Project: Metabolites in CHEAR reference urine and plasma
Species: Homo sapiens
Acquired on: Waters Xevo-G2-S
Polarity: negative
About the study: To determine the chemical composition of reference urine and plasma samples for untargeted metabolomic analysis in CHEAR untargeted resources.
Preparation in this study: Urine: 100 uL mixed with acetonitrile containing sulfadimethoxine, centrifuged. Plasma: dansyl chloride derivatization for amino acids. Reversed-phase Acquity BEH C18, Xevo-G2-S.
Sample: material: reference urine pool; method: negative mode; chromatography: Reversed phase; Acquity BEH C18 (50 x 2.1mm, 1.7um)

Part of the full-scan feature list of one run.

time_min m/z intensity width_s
2.32 341.002 1.3e4 18
2.32 877.021 1.3e4 26
2.32 415.005 1.3e4 10
2.32 209.008 1.3e4 10
2.32 785.027 1.3e4 7
2.32 537.013 1.2e4 16
2.32 823.029 1.1e4 18
2.32 709.042 1.1e4 10
2.32 465.010 1.1e4 12
2.32 719.011 1.1e4 9
2.32 671.026 1.1e4 11
2.32 546.993 1.0e4 12
2.32 927.021 1.0e4 12
2.32 643.026 1.0e4 12
2.32 889.021 9.1e3 8
2.32 761.001 8.1e3 9
2.32 698.993 7.7e3 6
2.34 431.192 3.1e4 11
2.34 425.082 2.9e4 4
2.34 427.080 2.9e4 4
2.34 347.170 2.7e4 10
2.34 417.000 2.6e4 27
2.34 401.180 2.3e4 12
2.34 334.132 2.2e4 6
2.34 363.127 1.9e4 5
2.34 591.006 1.7e4 14
2.34 657.011 1.7e4 21
2.34 707.014 1.7e4 23
2.34 299.077 1.5e4 6
2.34 424.990 1.5e4 23
2.34 747.010 1.4e4 9
2.34 777.025 1.4e4 24
2.34 637.008 1.4e4 14
2.34 298.995 1.4e4 16
2.34 603.006 1.3e4 8
2.34 491.011 1.3e4 8
2.34 373.009 1.2e4 14
2.34 789.022 1.2e4 7
2.34 497.013 1.2e4 13
2.34 408.994 1.2e4 8
